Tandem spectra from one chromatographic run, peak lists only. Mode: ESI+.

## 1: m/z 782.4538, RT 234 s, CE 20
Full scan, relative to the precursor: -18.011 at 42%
| Ion m/z | Intensity |
| :--- | :--- |
| 89.0595 | 8 |
| 103.0755 | 5 |
| 133.0870 | 6 |
| 147.1024 | 3 |
| 331.1318 | 2 |
| 333.1440 | 100 |
| 334.1472 | 18 |
| 335.1528 | 3 |
| 782.4596 | 5 |

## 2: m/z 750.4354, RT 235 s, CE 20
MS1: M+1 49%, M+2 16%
| Ion m/z | Intensity |
| :--- | :--- |
| 89.0603 | 14 |
| 103.0756 | 6 |
| 133.0869 | 8 |
| 147.1024 | 8 |
| 299.1393 | 19 |
| 300.1449 | 5 |
| 301.1177 | 100 |
| 302.1204 | 19 |
| 748.3323 | 6 |
| 750.4346 | 14 |

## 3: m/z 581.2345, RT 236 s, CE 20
| Ion m/z | Intensity |
| :--- | :--- |
| 253.0962 | 7 |
| 283.1079 | 12 |
| 286.1309 | 28 |
| 295.1078 | 27 |
| 297.1224 | 11 |
| 299.1391 | 94 |
| 300.1412 | 8 |
| 537.2533 | 6 |
| 566.2243 | 8 |
| 581.2400 | 100 |

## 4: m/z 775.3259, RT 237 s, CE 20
| Ion m/z | Intensity |
| :--- | :--- |
| 89.0599 | 20 |
| 103.0749 | 8 |
| 133.0864 | 14 |
| 147.1030 | 8 |
| 313.1555 | 34 |
| 314.1582 | 9 |
| 475.1727 | 10 |
| 597.2735 | 9 |
| 773.3043 | 100 |
| 775.3191 | 54 |

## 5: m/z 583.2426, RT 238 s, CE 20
| Ion m/z | Intensity |
| :--- | :--- |
| 253.0971 | 4 |
| 283.1081 | 9 |
| 286.1316 | 29 |
| 287.1342 | 6 |
| 295.1079 | 18 |
| 297.1233 | 8 |
| 299.1391 | 100 |
| 300.1419 | 19 |
| 537.2529 | 4 |
| 581.2419 | 61 |

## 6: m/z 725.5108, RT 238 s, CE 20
| Ion m/z | Intensity |
| :--- | :--- |
| 89.0593 | 42 |
| 103.0754 | 32 |
| 133.0870 | 70 |
| 147.1037 | 27 |
| 191.1297 | 29 |
| 299.1397 | 30 |
| 301.1196 | 100 |

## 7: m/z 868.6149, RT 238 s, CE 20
| Ion m/z | Intensity |
| :--- | :--- |
| 89.0603 | 91 |
| 103.0760 | 67 |
| 133.0870 | 100 |
| 583.2607 | 60 |
| 584.2644 | 55 |

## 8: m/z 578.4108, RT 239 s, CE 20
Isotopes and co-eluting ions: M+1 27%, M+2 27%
| Ion m/z | Intensity |
| :--- | :--- |
| 141.0186 | 19 |
| 253.0960 | 34 |
| 283.1068 | 37 |
| 295.1066 | 100 |
| 299.1380 | 15 |
| 367.3334 | 39 |
| 368.3383 | 20 |
| 508.2140 | 26 |
| 522.2266 | 19 |
| 537.2506 | 29 |

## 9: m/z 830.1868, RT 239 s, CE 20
| Ion m/z | Intensity |
| :--- | :--- |
| 89.0598 | 100 |
| 133.0863 | 69 |
| 191.1317 | 38 |

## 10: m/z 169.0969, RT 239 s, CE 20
| Ion m/z | Intensity |
| :--- | :--- |
| 123.0923 | 100 |

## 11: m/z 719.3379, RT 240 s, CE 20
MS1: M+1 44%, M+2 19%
| Ion m/z | Intensity |
| :--- | :--- |
| 89.0600 | 23 |
| 103.0752 | 13 |
| 133.0867 | 21 |
| 147.1028 | 13 |
| 271.1646 | 14 |
| 431.1810 | 52 |
| 432.1881 | 16 |
| 433.1975 | 100 |
| 434.2014 | 28 |
| 717.3117 | 33 |

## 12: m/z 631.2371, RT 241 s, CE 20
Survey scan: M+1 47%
| Ion m/z | Intensity |
| :--- | :--- |
| 299.1393 | 31 |
| 301.1158 | 12 |
| 313.1550 | 10 |
| 345.1450 | 35 |
| 427.1481 | 28 |
| 629.2571 | 9 |
| 631.2417 | 100 |

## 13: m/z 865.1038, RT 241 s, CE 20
| Ion m/z | Intensity |
| :--- | :--- |
| 103.0760 | 54 |
| 133.0865 | 55 |
| 332.1396 | 74 |
| 333.1437 | 49 |
| 412.0997 | 100 |
| 432.3118 | 49 |
| 583.2560 | 46 |

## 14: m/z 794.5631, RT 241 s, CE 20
| Ion m/z | Intensity |
| :--- | :--- |
| 89.0600 | 100 |
| 103.0761 | 75 |
| 133.0866 | 93 |
| 177.1123 | 54 |

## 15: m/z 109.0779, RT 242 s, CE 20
| Ion m/z | Intensity |
| :--- | :--- |
| 67.0287 | 92 |
| 82.0650 | 93 |
| 83.0612 | 100 |
| 109.0765 | 92 |

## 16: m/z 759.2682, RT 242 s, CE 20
| Ion m/z | Intensity |
| :--- | :--- |
| 89.0592 | 37 |
| 133.0866 | 32 |
| 191.1297 | 16 |
| 295.1081 | 21 |
| 299.1399 | 25 |
| 313.1561 | 51 |
| 315.1353 | 44 |
| 475.1721 | 100 |
| 476.1756 | 23 |
| 757.2776 | 35 |

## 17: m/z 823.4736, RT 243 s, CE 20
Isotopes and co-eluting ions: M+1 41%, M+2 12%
| Ion m/z | Intensity |
| :--- | :--- |
| 89.0592 | 4 |
| 103.0757 | 2 |
| 133.0865 | 2 |
| 374.1505 | 100 |
| 375.1553 | 25 |
| 376.1562 | 4 |
| 377.1335 | 3 |

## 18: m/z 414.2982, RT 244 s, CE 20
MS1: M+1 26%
| Ion m/z | Intensity |
| :--- | :--- |
| 130.0498 | 20 |
| 414.3025 | 100 |

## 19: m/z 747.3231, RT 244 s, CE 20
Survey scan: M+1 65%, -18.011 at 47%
| Ion m/z | Intensity |
| :--- | :--- |
| 89.0590 | 7 |
| 103.0757 | 3 |
| 133.0883 | 4 |
| 299.1385 | 24 |
| 300.1422 | 5 |
| 301.1181 | 100 |
| 302.1226 | 11 |
| 461.1923 | 16 |
| 462.1983 | 6 |
| 747.3269 | 6 |

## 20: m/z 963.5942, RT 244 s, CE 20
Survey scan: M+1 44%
| Ion m/z | Intensity |
| :--- | :--- |
| 414.2981 | 47 |
| 432.3125 | 68 |
| 450.3258 | 81 |
| 480.2846 | 36 |
| 498.2886 | 85 |
| 516.3030 | 100 |
| 517.3005 | 33 |

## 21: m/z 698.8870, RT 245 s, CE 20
| Ion m/z | Intensity |
| :--- | :--- |
| 89.0597 | 100 |
| 103.0752 | 65 |
| 133.0862 | 69 |
| 147.1041 | 54 |

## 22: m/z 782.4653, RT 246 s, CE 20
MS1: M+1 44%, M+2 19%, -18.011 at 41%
| Ion m/z | Intensity |
| :--- | :--- |
| 87.0428 | 2 |
| 89.0597 | 4 |
| 103.0754 | 2 |
| 133.0867 | 4 |
| 147.1019 | 2 |
| 331.1277 | 2 |
| 333.1443 | 100 |
| 334.1481 | 19 |
| 335.1482 | 4 |
| 782.4586 | 4 |

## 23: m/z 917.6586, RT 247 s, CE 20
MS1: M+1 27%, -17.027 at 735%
| Ion m/z | Intensity |
| :--- | :--- |
| 414.3018 | 10 |
| 432.3118 | 31 |
| 433.3143 | 11 |
| 450.3224 | 100 |
| 451.3243 | 29 |
| 467.3474 | 44 |
| 468.3545 | 18 |
| 471.1758 | 16 |
| 899.6339 | 50 |
| 900.6354 | 25 |

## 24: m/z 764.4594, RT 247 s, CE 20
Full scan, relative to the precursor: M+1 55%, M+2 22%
| Ion m/z | Intensity |
| :--- | :--- |
| 89.0600 | 11 |
| 133.0858 | 12 |
| 313.1544 | 27 |
| 315.1342 | 100 |
| 316.1371 | 26 |
| 317.1483 | 10 |
| 319.1306 | 9 |
| 475.1721 | 11 |
| 476.1713 | 9 |
| 762.3089 | 8 |

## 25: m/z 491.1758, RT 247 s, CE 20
| Ion m/z | Intensity |
| :--- | :--- |
| 103.0375 | 56 |
| 133.0861 | 42 |
| 215.1163 | 43 |
| 269.1294 | 84 |
| 297.1220 | 100 |
| 315.1346 | 84 |
| 473.1577 | 85 |
| 473.2658 | 47 |

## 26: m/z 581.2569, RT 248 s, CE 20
| Ion m/z | Intensity |
| :--- | :--- |
| 283.1077 | 14 |
| 286.1302 | 38 |
| 295.1079 | 31 |
| 297.1235 | 12 |
| 299.1392 | 100 |
| 300.1454 | 9 |
| 522.2333 | 9 |
| 537.2529 | 13 |
| 566.2324 | 8 |
| 579.2268 | 8 |

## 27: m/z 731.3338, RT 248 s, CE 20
| Ion m/z | Intensity |
| :--- | :--- |
| 89.0597 | 56 |
| 103.0751 | 36 |
| 133.0868 | 41 |
| 177.1116 | 23 |
| 284.1153 | 100 |
| 285.1237 | 96 |
| 301.1190 | 33 |
| 313.1558 | 35 |
| 729.3185 | 28 |
| 731.3257 | 87 |

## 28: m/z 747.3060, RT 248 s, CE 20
| Ion m/z | Intensity |
| :--- | :--- |
| 89.0600 | 4 |
| 103.0756 | 3 |
| 133.0868 | 2 |
| 147.1020 | 3 |
| 299.1390 | 26 |
| 300.1427 | 6 |
| 301.1186 | 100 |
| 302.1216 | 12 |
| 461.1927 | 16 |
| 462.1927 | 4 |

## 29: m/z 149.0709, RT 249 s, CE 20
| Ion m/z | Intensity |
| :--- | :--- |
| 134.0471 | 100 |

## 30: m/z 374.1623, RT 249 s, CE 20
| Ion m/z | Intensity |
| :--- | :--- |
| 243.0586 | 3 |
| 356.1409 | 100 |
| 357.1428 | 22 |
| 358.1465 | 3 |

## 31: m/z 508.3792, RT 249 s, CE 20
| Ion m/z | Intensity |
| :--- | :--- |
| 414.3021 | 100 |
| 432.3108 | 62 |
| 508.3759 | 63 |

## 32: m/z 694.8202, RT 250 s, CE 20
| Ion m/z | Intensity |
| :--- | :--- |
| 89.0602 | 65 |
| 103.0758 | 32 |
| 133.0874 | 46 |
| 147.1024 | 24 |
| 243.1337 | 100 |
| 244.1384 | 27 |
| 245.1503 | 90 |

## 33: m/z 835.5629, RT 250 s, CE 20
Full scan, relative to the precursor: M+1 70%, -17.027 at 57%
| Ion m/z | Intensity |
| :--- | :--- |
| 89.0600 | 100 |
| 103.0750 | 49 |
| 133.0875 | 88 |

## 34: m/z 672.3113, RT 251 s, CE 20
| Ion m/z | Intensity |
| :--- | :--- |
| 89.0606 | 96 |
| 103.0756 | 57 |
| 133.0872 | 41 |
| 147.1036 | 54 |
| 299.1383 | 54 |
| 374.1527 | 80 |
| 386.1718 | 100 |

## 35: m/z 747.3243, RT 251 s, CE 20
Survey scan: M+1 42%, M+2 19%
| Ion m/z | Intensity |
| :--- | :--- |
| 89.0607 | 5 |
| 133.0866 | 3 |
| 299.1394 | 36 |
| 300.1414 | 6 |
| 301.1182 | 100 |
| 302.1207 | 11 |
| 461.1932 | 18 |
| 462.1950 | 5 |
| 745.3043 | 2 |
| 747.3214 | 8 |

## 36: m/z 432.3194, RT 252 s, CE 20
| Ion m/z | Intensity |
| :--- | :--- |
| 76.0392 | 13 |
| 119.0856 | 9 |
| 135.0809 | 8 |
| 201.1645 | 12 |
| 299.1416 | 10 |
| 321.2574 | 10 |
| 339.2688 | 22 |
| 414.3013 | 100 |
| 415.3034 | 32 |
| 432.3131 | 12 |

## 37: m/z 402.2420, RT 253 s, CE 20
| Ion m/z | Intensity |
| :--- | :--- |
| 103.0395 | 65 |
| 133.0869 | 56 |
| 385.2076 | 100 |

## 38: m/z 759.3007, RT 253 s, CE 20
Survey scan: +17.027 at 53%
| Ion m/z | Intensity |
| :--- | :--- |
| 89.0601 | 22 |
| 103.0757 | 15 |
| 133.0874 | 23 |
| 295.1095 | 20 |
| 299.1380 | 22 |
| 313.1542 | 57 |
| 315.1348 | 41 |
| 475.1711 | 100 |
| 476.1747 | 27 |
| 757.2733 | 51 |

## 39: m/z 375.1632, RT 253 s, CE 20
| Ion m/z | Intensity |
| :--- | :--- |
| 356.1403 | 100 |
| 357.1440 | 21 |
| 358.1473 | 4 |

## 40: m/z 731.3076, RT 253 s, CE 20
| Ion m/z | Intensity |
| :--- | :--- |
| 89.0603 | 28 |
| 103.0753 | 15 |
| 133.0873 | 26 |
| 284.1151 | 84 |
| 285.1225 | 100 |
| 301.1191 | 19 |
| 313.1552 | 42 |
| 431.1848 | 25 |
| 713.3122 | 14 |
| 729.3146 | 20 |

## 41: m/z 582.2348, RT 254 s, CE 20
| Ion m/z | Intensity |
| :--- | :--- |
| 283.1080 | 8 |
| 285.1235 | 8 |
| 286.1320 | 38 |
| 295.1088 | 29 |
| 297.1222 | 12 |
| 299.1390 | 100 |
| 300.1445 | 17 |
| 508.2107 | 8 |
| 566.2270 | 9 |
| 580.2330 | 12 |

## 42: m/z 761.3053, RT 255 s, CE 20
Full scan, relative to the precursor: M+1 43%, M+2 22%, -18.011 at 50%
| Ion m/z | Intensity |
| :--- | :--- |
| 89.0598 | 11 |
| 133.0862 | 8 |
| 299.1388 | 13 |
| 313.1552 | 36 |
| 315.1348 | 100 |
| 316.1385 | 14 |
| 475.1722 | 62 |
| 476.1743 | 17 |
| 759.2883 | 34 |
| 761.3029 | 40 |

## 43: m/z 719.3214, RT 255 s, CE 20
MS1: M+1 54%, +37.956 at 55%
| Ion m/z | Intensity |
| :--- | :--- |
| 89.0597 | 11 |
| 103.0763 | 6 |
| 299.1376 | 9 |
| 431.1820 | 27 |
| 432.1838 | 7 |
| 433.1985 | 100 |
| 434.2021 | 25 |
| 435.2031 | 7 |
| 717.3118 | 25 |
| 719.3291 | 35 |

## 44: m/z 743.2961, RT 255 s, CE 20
| Ion m/z | Intensity |
| :--- | :--- |
| 89.0589 | 21 |
| 133.0861 | 12 |
| 147.1034 | 12 |
| 295.1072 | 16 |
| 299.1390 | 63 |
| 448.1866 | 9 |
| 461.1929 | 100 |
| 462.1966 | 20 |
| 741.2717 | 11 |
| 743.2935 | 66 |

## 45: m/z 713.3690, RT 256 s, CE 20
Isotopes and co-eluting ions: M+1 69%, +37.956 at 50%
| Ion m/z | Intensity |
| :--- | :--- |
| 89.0599 | 46 |
| 103.0756 | 22 |
| 133.0865 | 27 |
| 295.1062 | 47 |
| 299.1379 | 28 |
| 415.2351 | 54 |
| 427.2336 | 100 |
| 428.2372 | 24 |
| 431.1808 | 73 |
| 713.3677 | 52 |

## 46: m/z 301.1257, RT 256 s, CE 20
| Ion m/z | Intensity |
| :--- | :--- |
| 227.1162 | 16 |
| 255.1108 | 45 |
| 299.1388 | 100 |

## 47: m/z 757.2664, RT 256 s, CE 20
| Ion m/z | Intensity |
| :--- | :--- |
| 89.0594 | 19 |
| 103.0763 | 8 |
| 133.0864 | 15 |
| 184.0729 | 13 |
| 295.1077 | 25 |
| 299.1386 | 19 |
| 313.1552 | 8 |
| 475.1711 | 100 |
| 476.1768 | 14 |
| 757.2742 | 47 |

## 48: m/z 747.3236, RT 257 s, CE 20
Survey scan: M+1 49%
| Ion m/z | Intensity |
| :--- | :--- |
| 299.1384 | 86 |
| 300.1424 | 16 |
| 301.1182 | 100 |
| 302.1212 | 10 |
| 443.1802 | 4 |
| 461.1934 | 72 |
| 462.1961 | 19 |
| 463.2051 | 11 |
| 745.3070 | 10 |
| 747.3223 | 30 |

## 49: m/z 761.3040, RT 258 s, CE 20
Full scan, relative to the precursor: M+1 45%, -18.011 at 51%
| Ion m/z | Intensity |
| :--- | :--- |
| 89.0598 | 8 |
| 299.1385 | 21 |
| 313.1545 | 24 |
| 315.1342 | 77 |
| 316.1364 | 10 |
| 475.1727 | 100 |
| 476.1764 | 26 |
| 477.1828 | 7 |
| 759.2904 | 40 |
| 761.3021 | 45 |

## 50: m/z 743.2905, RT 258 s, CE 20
| Ion m/z | Intensity |
| :--- | :--- |
| 89.0592 | 6 |
| 133.0867 | 5 |
| 295.1071 | 17 |
| 299.1398 | 28 |
| 443.1828 | 6 |
| 448.1869 | 4 |
| 461.1924 | 100 |
| 462.1958 | 12 |
| 741.2747 | 6 |
| 743.2918 | 56 |

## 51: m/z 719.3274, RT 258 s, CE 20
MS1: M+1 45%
| Ion m/z | Intensity |
| :--- | :--- |
| 89.0590 | 8 |
| 133.0867 | 11 |
| 299.1375 | 13 |
| 431.1810 | 27 |
| 432.1824 | 8 |
| 433.1975 | 100 |
| 434.2017 | 26 |
| 435.2050 | 6 |
| 717.3109 | 31 |
| 719.3289 | 40 |

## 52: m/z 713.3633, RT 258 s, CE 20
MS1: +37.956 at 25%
| Ion m/z | Intensity |
| :--- | :--- |
| 89.0594 | 26 |
| 133.0865 | 15 |
| 295.1097 | 18 |
| 299.1391 | 20 |
| 415.2335 | 61 |
| 416.2363 | 16 |
| 427.2348 | 100 |
| 428.2377 | 33 |
| 431.1810 | 42 |
| 713.3637 | 68 |

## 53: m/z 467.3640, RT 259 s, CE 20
| Ion m/z | Intensity |
| :--- | :--- |
| 76.0393 | 7 |
| 201.1643 | 5 |
| 339.2691 | 11 |
| 414.3017 | 100 |
| 415.3051 | 28 |
| 416.3060 | 5 |
| 432.3124 | 49 |
| 433.3165 | 14 |
| 450.3223 | 24 |
| 451.3252 | 7 |

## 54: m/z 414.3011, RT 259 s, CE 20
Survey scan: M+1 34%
| Ion m/z | Intensity |
| :--- | :--- |
| 414.3008 | 100 |

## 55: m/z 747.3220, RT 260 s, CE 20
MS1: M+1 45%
| Ion m/z | Intensity |
| :--- | :--- |
| 299.1389 | 41 |
| 300.1423 | 9 |
| 301.1185 | 33 |
| 443.1827 | 4 |
| 461.1927 | 100 |
| 462.1972 | 27 |
| 463.2076 | 14 |
| 744.2964 | 5 |
| 745.3093 | 17 |
| 747.3251 | 48 |

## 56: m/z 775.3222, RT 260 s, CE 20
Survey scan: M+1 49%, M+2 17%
| Ion m/z | Intensity |
| :--- | :--- |
| 313.1552 | 91 |
| 314.1593 | 21 |
| 463.1736 | 4 |
| 475.1741 | 20 |
| 476.1796 | 4 |
| 755.2921 | 4 |
| 756.3011 | 3 |
| 757.3083 | 7 |
| 773.3038 | 91 |
| 775.3199 | 100 |

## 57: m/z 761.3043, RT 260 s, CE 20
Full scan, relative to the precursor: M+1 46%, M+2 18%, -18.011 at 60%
| Ion m/z | Intensity |
| :--- | :--- |
| 299.1400 | 17 |
| 313.1548 | 31 |
| 314.1589 | 8 |
| 315.1343 | 32 |
| 461.1921 | 5 |
| 475.1724 | 100 |
| 476.1769 | 31 |
| 477.1817 | 7 |
| 759.2891 | 40 |
| 761.3054 | 46 |

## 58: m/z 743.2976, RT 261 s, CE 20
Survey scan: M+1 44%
| Ion m/z | Intensity |
| :--- | :--- |
| 89.0596 | 3 |
| 295.1082 | 16 |
| 296.1122 | 4 |
| 299.1392 | 10 |
| 443.1833 | 3 |
| 448.1834 | 4 |
| 461.1926 | 100 |
| 462.1952 | 11 |
| 741.2751 | 6 |
| 743.2928 | 54 |

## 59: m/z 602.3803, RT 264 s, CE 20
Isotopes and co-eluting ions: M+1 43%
| Ion m/z | Intensity |
| :--- | :--- |
| 136.0407 | 3 |
| 150.0594 | 6 |
| 153.0669 | 100 |
| 154.0692 | 8 |
| 313.1546 | 3 |
| 600.2574 | 2 |

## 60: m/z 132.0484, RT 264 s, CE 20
| Ion m/z | Intensity |
| :--- | :--- |
| 86.0953 | 100 |

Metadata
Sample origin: Homo sapiens
MS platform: Bruker Impact II QqTOF
Clinical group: decompensated NAFLD-related cirrhosis
Method: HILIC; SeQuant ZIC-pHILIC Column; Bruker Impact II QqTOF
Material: serum
Sample: chromatography: HILIC; SeQuant ZIC-pHILIC Column
Dataset: Cirrhosis-related metabolomics study
Accession: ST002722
